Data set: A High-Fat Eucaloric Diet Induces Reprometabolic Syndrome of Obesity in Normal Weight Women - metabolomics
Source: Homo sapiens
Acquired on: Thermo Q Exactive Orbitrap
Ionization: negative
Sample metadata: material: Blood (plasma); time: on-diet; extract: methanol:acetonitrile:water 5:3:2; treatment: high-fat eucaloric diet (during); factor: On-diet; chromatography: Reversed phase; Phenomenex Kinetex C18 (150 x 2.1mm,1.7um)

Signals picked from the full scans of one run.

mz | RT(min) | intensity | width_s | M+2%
171.498 | 0.68 | 3.4e4 | 4 | -
135.044 | 0.68 | 3.2e4 | 3 | -
160.061 | 0.68 | 3.1e4 | 9 | -
124.039 | 0.68 | 2.9e4 | 6 | -
99.055 | 0.68 | 2.8e4 | 5 | -
122.023 | 0.68 | 2.7e4 | 7 | -
79.029 | 0.68 | 2.7e4 | 8 | -
255.087 | 0.68 | 2.7e4 | 4 | -
185.042 | 0.68 | 2.6e4 | 3 | -
115.006 | 0.68 | 2.6e4 | 11 | -
334.126 | 0.68 | 2.5e4 | 2 | -
80.973 | 0.68 | 2.2e4 | 4 | -
98.954 | 0.68 | 2.2e4 | 12 | -
143.914 | 0.69 | 2.8e5 | 5 | -
141.016 | 0.69 | 2.5e5 | 6 | -
115.075 | 0.69 | 2.0e5 | 4 | -
346.011 | 0.69 | 1.4e5 | 9 | -
160.935 | 0.69 | 1.4e5 | 4 | -
283.994 | 0.69 | 1.3e5 | 9 | -
171.047 | 0.69 | 9.3e4 | 3 | -
134.046 | 0.69 | 7.7e4 | 3 | -
283.030 | 0.69 | 7.4e4 | 3 | -
116.971 | 0.69 | 7.0e4 | 5 | -
93.000 | 0.69 | 4.3e4 | 3 | -
546.041 | 0.69 | 3.8e4 | 5 | -
294.994 | 0.69 | 2.9e4 | 4 | -
138.889 | 0.69 | 2.2e4 | 4 | -
403.925 | 0.69 | 5.2e4 | 5 | -
383.988 | 0.70 | 2.8e4 | 6 | -
238.913 | 0.70 | 2.5e4 | 4 | -
382.956 | 0.70 | 2.4e4 | 2 | -
382.980 | 0.70 | 2.0e4 | 5 | -
230.992 | 0.70 | 1.7e4 | 4 | -
293.992 | 0.70 | 1.6e4 | 7 | -
118.926 | 0.70 | 1.8e5 | 16 | -
331.995 | 0.70 | 1.7e5 | 10 | -
174.886 | 0.70 | 3.9e4 | 10 | -
152.886 | 0.70 | 3.5e4 | 8 | -
111.055 | 0.70 | 2.9e4 | 16 | -
196.894 | 0.70 | 2.7e4 | 8 | -
368.985 | 0.70 | 2.2e4 | 8 | -
154.927 | 0.70 | 2.2e4 | 4 | -
127.075 | 0.70 | 1.7e4 | 3 | -
96.055 | 0.70 | 1.7e4 | 8 | -
162.066 | 0.70 | 1.7e4 | 6 | -
369.983 | 0.70 | 1.5e4 | 9 | -
188.971 | 0.70 | 1.4e4 | 27 | -
108.995 | 0.71 | 2.8e5 | 5 | -
158.978 | 0.71 | 4.9e4 | 24 | -
74.960 | 0.71 | 4.1e4 | 9 | -
111.007 | 0.71 | 4.0e4 | 5 | -
159.938 | 0.71 | 4.0e4 | 5 | -
92.927 | 0.71 | 4.0e4 | 4 | -
239.871 | 0.71 | 3.7e4 | 17 | -
316.890 | 0.71 | 3.3e4 | 7 | -
212.020 | 0.71 | 3.3e4 | 5 | -
172.993 | 0.71 | 3.2e4 | 18 | -
330.034 | 0.71 | 3.1e4 | 6 | -
115.002 | 0.71 | 2.5e4 | 4 | -
325.982 | 0.71 | 2.5e4 | 4 | -
164.956 | 0.71 | 2.2e4 | 10 | -
153.066 | 0.71 | 2.0e4 | 8 | -
67.029 | 0.71 | 1.9e4 | 5 | -
130.982 | 0.71 | 1.9e4 | 8 | -
126.055 | 0.71 | 1.8e4 | 5 | -
354.985 | 0.71 | 1.6e4 | 5 | -
121.030 | 0.71 | 1.5e4 | 2 | -
109.994 | 0.71 | 1.5e4 | 5 | -
117.003 | 0.71 | 1.4e4 | 6 | -
386.923 | 0.71 | 1.4e4 | 5 | -
113.925 | 0.71 | 1.4e4 | 10 | -
85.039 | 0.72 | 1.4e5 | 10 | -
99.005 | 0.72 | 9.3e4 | 7 | -
138.986 | 0.72 | 3.4e4 | 4 | -
222.049 | 0.72 | 2.0e4 | 10 | -
187.905 | 0.72 | 1.6e4 | 4 | -
88.976 | 0.72 | 1.5e4 | 2 | -
144.998 | 0.72 | 1.5e4 | 7 | -
115.919 | 0.72 | 2.5e5 | 24 | -
148.988 | 0.72 | 5.1e4 | 5 | -
198.954 | 0.72 | 4.1e4 | 5 | -
197.054 | 0.72 | 3.9e4 | 9 | -
186.973 | 0.72 | 3.9e4 | 6 | -
129.018 | 0.72 | 2.9e4 | 2 | -
222.976 | 0.72 | 2.1e4 | 16 | -
403.960 | 0.72 | 1.5e4 | 6 | -
122.966 | 0.72 | 1.4e4 | 7 | -
134.959 | 0.72 | 1.3e4 | 10 | -
180.965 | 0.73 | 2.3e4 | 14 | -
351.013 | 0.73 | 1.8e4 | 6 | -
156.066 | 0.73 | 1.4e4 | 14 | -
155.058 | 0.73 | 1.4e4 | 3 | -
258.921 | 0.73 | 1.3e4 | 4 | -
464.973 | 0.73 | 1.2e4 | 5 | -
276.932 | 0.73 | 9.6e3 | 3 | -
176.043 | 0.74 | 6.7e4 | 9 | -
461.965 | 0.74 | 2.1e4 | 14 | -
404.968 | 0.74 | 1.3e4 | 5 | -
162.019 | 0.74 | 9.7e3 | 5 | -
216.853 | 0.74 | 2.4e5 | 14 | -
217.854 | 0.74 | 5.5e4 | 13 | -
152.970 | 0.74 | 1.5e4 | 8 | -
273.891 | 0.74 | 1.3e4 | 4 | -
194.981 | 0.74 | 1.2e4 | 6 | -
192.911 | 0.75 | 7.5e4 | 38 | -
200.858 | 0.75 | 3.2e4 | 15 | -
177.902 | 0.75 | 1.6e4 | 7 | -
168.910 | 0.75 | 1.5e4 | 12 | -
246.888 | 0.75 | 9.9e3 | 3 | -
89.013 | 0.75 | 9.7e3 | 3 | -
294.831 | 0.76 | 9.1e4 | 13 | -
196.910 | 0.76 | 1.8e4 | 8 | -
162.933 | 0.76 | 9.1e3 | 3 | -
196.902 | 0.77 | 5.0e4 | 13 | -
292.837 | 0.77 | 1.0e4 | 9 | -
339.796 | 0.77 | 9.8e3 | 11 | -
96.976 | 0.78 | 9.3e4 | 9 | -
117.931 | 0.78 | 1.0e4 | 4 | -
132.922 | 0.79 | 2.6e5 | 20 | -
195.905 | 0.79 | 2.3e5 | 39 | -
236.870 | 0.79 | 3.9e4 | 46 | -
214.859 | 0.79 | 2.4e4 | 9 | -
338.795 | 0.79 | 2.0e4 | 6 | -
337.797 | 0.79 | 1.8e4 | 5 | -
240.871 | 0.80 | 8.9e4 | 45 | -
234.872 | 0.80 | 5.1e4 | 48 | -
210.900 | 0.80 | 2.2e4 | 39 | -
129.018 | 0.80 | 1.8e4 | 8 | -
272.861 | 0.80 | 1.5e4 | 9 | -
334.798 | 0.80 | 1.4e4 | 18 | -
238.870 | 0.81 | 6.6e4 | 46 | -
174.946 | 0.81 | 6.4e4 | 32 | -
237.871 | 0.81 | 5.9e4 | 47 | -
242.873 | 0.81 | 3.5e4 | 43 | -
263.104 | 0.81 | 1.9e4 | 3 | -
161.011 | 0.81 | 1.8e4 | 16 | -
211.097 | 0.81 | 1.7e4 | 5 | -
187.097 | 0.81 | 1.1e4 | 10 | -
256.866 | 0.81 | 1.0e4 | 10 | -
168.077 | 0.82 | 1.4e5 | 13 | -
133.922 | 0.82 | 3.2e4 | 11 | -
340.796 | 0.82 | 2.1e4 | 30 | -
226.075 | 0.82 | 2.0e4 | 12 | -
167.107 | 0.82 | 1.9e4 | 6 | -
136.990 | 0.82 | 1.8e4 | 44 | -
160.975 | 0.82 | 1.3e4 | 8 | -
170.079 | 0.82 | 1.3e4 | 7 | -
176.894 | 0.82 | 1.2e4 | 24 | -
77.968 | 0.82 | 1.1e4 | 4 | -
89.013 | 0.82 | 1.1e4 | 5 | -
160.917 | 0.82 | 1.1e4 | 9 | -
100.998 | 0.83 | 1.1e5 | 8 | -
99.990 | 0.84 | 1.7e4 | 15 | -
336.796 | 0.84 | 1.1e4 | 4 | -
129.066 | 0.87 | 3.8e4 | 14 | -
146.960 | 0.87 | 1.4e4 | 23 | -
137.966 | 0.87 | 9.3e3 | 3 | -
296.829 | 0.88 | 9.5e3 | 4 | -
145.050 | 0.89 | 1.6e4 | 3 | -
145.922 | 0.89 | 1.2e4 | 4 | -
196.072 | 0.89 | 1.1e4 | 6 | -
208.961 | 0.91 | 3.6e4 | 26 | -
214.939 | 0.91 | 1.2e4 | 7 | -
292.946 | 0.91 | 1.1e4 | 12 | -
240.933 | 0.91 | 1.0e4 | 3 | -
136.969 | 0.91 | 9.6e3 | 11 | -
131.035 | 0.91 | 9.4e3 | 6 | -
198.051 | 0.91 | 9.3e3 | 6 | -
130.956 | 0.92 | 3.6e4 | 41 | -
130.013 | 0.92 | 2.6e4 | 37 | -
132.953 | 0.92 | 1.8e4 | 22 | -
210.931 | 0.92 | 1.2e4 | 27 | -
198.965 | 0.92 | 9.3e3 | 6 | -
212.002 | 0.93 | 7.1e4 | 6 | -
207.105 | 0.93 | 1.2e4 | 11 | -
172.949 | 0.93 | 1.1e4 | 9 | -
221.958 | 0.93 | 1.0e4 | 8 | -
150.001 | 0.93 | 9.5e3 | 11 | -
142.013 | 0.93 | 9.2e3 | 7 | -
116.924 | 0.96 | 4.4e4 | 13 | -
130.065 | 0.96 | 1.1e4 | 5 | -
199.919 | 0.96 | 1.1e4 | 5 | -
145.922 | 0.96 | 9.3e3 | 3 | -
174.055 | 0.97 | 2.6e4 | 7 | -
187.097 | 0.97 | 1.0e4 | 8 | -
105.029 | 0.98 | 9.7e3 | 4 | -
162.934 | 0.99 | 1.0e4 | 29 | -
125.054 | 0.99 | 1.0e4 | 28 | -
153.018 | 1.02 | 6.0e4 | 6 | -
159.102 | 1.02 | 1.1e4 | 7 | -
202.050 | 1.02 | 1.0e4 | 3 | -
112.022 | 1.02 | 9.4e3 | 8 | -
84.019 | 1.02 | 3.4e4 | 46 | -
139.014 | 1.02 | 2.8e4 | 34 | -
146.035 | 1.02 | 2.8e4 | 32 | -
137.046 | 1.02 | 2.7e4 | 33 | -
149.936 | 1.02 | 2.1e4 | 34 | -
205.073 | 1.02 | 1.4e4 | 30 | -
138.018 | 1.02 | 1.3e4 | 36 | -
207.051 | 1.02 | 1.0e4 | 9 | -
